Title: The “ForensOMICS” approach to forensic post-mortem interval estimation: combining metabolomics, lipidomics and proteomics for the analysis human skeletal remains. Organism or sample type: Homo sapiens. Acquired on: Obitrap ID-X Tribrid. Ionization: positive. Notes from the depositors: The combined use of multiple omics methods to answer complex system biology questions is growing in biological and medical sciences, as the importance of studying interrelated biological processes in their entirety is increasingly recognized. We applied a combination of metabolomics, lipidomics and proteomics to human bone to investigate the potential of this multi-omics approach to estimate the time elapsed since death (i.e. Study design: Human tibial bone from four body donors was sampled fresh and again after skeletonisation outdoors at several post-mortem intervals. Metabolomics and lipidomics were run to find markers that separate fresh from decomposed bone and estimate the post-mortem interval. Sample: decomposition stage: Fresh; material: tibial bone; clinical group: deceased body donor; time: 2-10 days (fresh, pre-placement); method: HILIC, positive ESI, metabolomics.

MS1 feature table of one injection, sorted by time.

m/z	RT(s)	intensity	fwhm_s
143.0811	181	6.5e4	5
506.3160	181	6.1e4	5
264.1314	181	5.4e4	4
304.1283	181	5.3e4	5
550.3423	181	4.7e4	2
242.1493	182	1.9e5	4
166.0970	182	1.3e5	4
418.2644	182	1.0e5	5
299.1706	182	9.1e4	5
379.1941	182	8.5e4	6
374.2382	182	8.3e4	6
321.1532	182	7.0e4	4
517.8303	182	6.3e4	4
343.1372	182	5.9e4	5
146.0937	182	5.9e4	3
409.1690	182	5.8e4	3
995.6134	182	5.6e4	5
423.2198	182	4.4e4	3
323.1318	183	1.1e5	5
291.1408	183	5.1e4	3
371.3266	185	3.0e5	5
703.5730	185	2.7e5	5
340.2589	185	2.4e5	4
420.2212	185	2.0e5	4
156.1127	185	2.0e5	5
313.1855	185	1.9e5	8
398.2393	185	1.6e5	5
243.1696	185	1.4e5	5
449.1999	185	1.2e5	4
357.2118	185	1.0e5	7
406.2056	185	9.5e4	6
384.2238	185	7.9e4	6
264.0948	185	7.5e4	4
572.9322	185	7.4e4	2
301.1498	185	7.2e4	6
269.1591	185	6.9e4	10
423.1846	185	6.6e4	5
965.7140	185	6.5e4	4
280.1263	185	6.2e4	2
381.2130	185	6.1e4	12
536.4022	185	6.0e4	3
524.7073	185	5.8e4	6
253.1155	185	5.7e4	9
529.0876	185	5.3e4	5
699.1039	185	5.1e4	8
347.1688	185	5.1e4	2
298.1389	185	4.8e4	4
227.1020	185	4.7e4	5
714.1140	185	4.4e4	5
583.7429	185	4.3e4	5
383.2400	185	1.4e5	3
355.1971	185	1.3e5	4
394.2058	185	1.2e5	4
401.2026	185	1.2e5	6
367.1973	185	1.1e5	9
372.2238	185	8.8e4	4
395.1916	185	6.4e4	6
701.5580	185	5.2e4	8
242.1129	185	4.5e4	3
427.2180	186	2.7e5	5
173.4598	186	2.5e5	3
592.7522	186	1.6e5	3
238.1795	186	1.3e5	4
623.3661	186	1.3e5	5
449.2388	186	1.2e5	4
335.1318	186	7.0e4	2
258.1442	186	6.8e4	4
636.4442	186	6.3e4	9
296.1229	186	5.7e4	4
125.0706	186	4.9e4	24
155.0811	186	4.9e4	6
312.1545	186	4.6e4	6
300.1546	187	3.3e5	4
154.0971	187	1.9e5	4
313.1498	187	8.3e4	4
339.2022	187	4.8e4	3
399.2232	187	1.8e5	4
136.1117	187	1.3e5	6
710.4150	187	1.1e5	6
421.2056	187	1.0e5	4
167.0811	187	7.7e4	4
273.0838	187	6.4e4	3
268.1273	187	6.3e4	6
269.1123	187	6.2e4	4
287.0971	187	5.8e4	6
288.1547	187	5.4e4	14
180.1014	187	5.2e4	7
199.0709	187	4.8e4	3
127.1226	188	2.9e5	4
579.3401	188	2.3e5	6
270.1441	188	2.1e5	5
296.1597	188	1.9e5	5
309.1527	188	1.9e5	5
335.1679	188	1.5e5	13
265.1153	188	1.3e5	5
140.0702	188	1.0e5	5
408.2513	188	9.3e4	7
112.0754	188	8.4e4	5
529.2232	188	8.3e4	3
157.0968	188	8.2e4	5
171.0760	188	6.8e4	4
288.1910	188	5.6e4	3
173.0916	188	4.8e4	6
137.0706	188	4.4e4	5
666.3889	188	1.9e5	6
192.1378	188	1.4e5	6
158.0808	188	7.0e4	5
268.1648	188	5.6e4	4
161.1069	188	5.1e4	3
195.1124	188	4.8e4	5
111.0550	188	4.3e4	5
115.0863	189	2.4e5	4
110.0597	189	2.2e5	3
184.1076	189	2.0e5	4
284.1233	189	2.0e5	6
419.3153	189	1.7e5	5
204.1337	189	1.6e5	4
269.1237	189	1.3e5	4
185.0916	189	1.3e5	5
429.2323	189	1.2e5	4
287.1706	189	1.0e5	5
452.2775	189	9.2e4	6
518.3160	189	9.1e4	9
350.0930	189	8.9e4	6
464.3726	189	8.1e4	5
202.1182	189	7.8e4	4
142.0495	189	7.3e4	3
754.4406	189	7.2e4	6
306.1055	189	6.6e4	4
284.1597	189	6.3e4	6
178.1222	189	6.1e4	25
273.1550	189	5.8e4	4
149.0705	189	5.6e4	16
372.0752	189	5.5e4	6
142.0859	189	5.4e4	11
124.0753	189	5.4e4	9
473.2583	189	5.3e4	4
247.1759	189	5.0e4	2
291.1057	189	5.0e4	5
171.1124	189	4.9e4	2
359.3260	189	4.9e4	2
231.0970	189	4.6e4	9
130.0859	189	4.5e4	5
103.9553	189	4.3e4	10
201.9752	189	6.9e4	7
270.1078	189	4.3e4	7
302.1339	191	2.3e5	4
299.1707	191	1.5e5	5
314.1703	191	1.3e5	9
125.1070	191	1.2e5	6
474.2900	191	1.1e5	9
347.1921	191	8.7e4	4
383.2286	191	7.9e4	5
168.0651	191	7.4e4	5
496.3035	191	6.1e4	6
100.0754	191	5.0e4	6
386.2104	191	4.9e4	4
211.1436	191	4.3e4	6
324.1158	191	1.6e5	5
128.0703	191	1.3e5	7
336.1524	191	1.0e5	12
183.1123	191	9.7e4	5
122.0961	191	8.3e4	5
240.1337	191	6.5e4	9
239.1385	191	4.6e4	5
127.0499	192	1.1e5	5
130.1335	192	6.4e4	5
385.2072	192	2.8e5	8
430.2641	192	1.6e5	8
272.2074	193	5.8e4	3
451.2146	194	9.8e4	5
594.9453	194	6.7e4	3
540.3293	194	5.8e4	7
407.1890	195	2.9e5	5
352.2315	195	2.5e5	5
777.5423	195	2.2e5	4
386.2385	195	2.0e5	4
270.2169	195	1.9e5	3
410.1707	195	1.8e5	5
328.1496	195	1.1e5	4
227.2112	195	1.1e5	5
128.1430	195	9.3e4	3
399.2335	195	8.7e4	2
651.1199	195	8.5e4	3
506.3916	195	8.4e4	6
350.1317	195	8.4e4	3
328.1859	195	8.3e4	4
562.3420	195	7.2e4	5
380.1905	195	6.4e4	4
327.1654	195	6.2e4	6
295.1757	195	6.2e4	5
379.1365	195	6.2e4	5
443.2600	195	6.1e4	6
569.0679	195	5.0e4	10
793.0627	195	4.9e4	4
584.3555	195	4.9e4	9
602.9428	195	4.6e4	7
169.0328	195	1.4e5	4
187.1072	195	5.7e4	6
350.1683	195	5.6e4	5
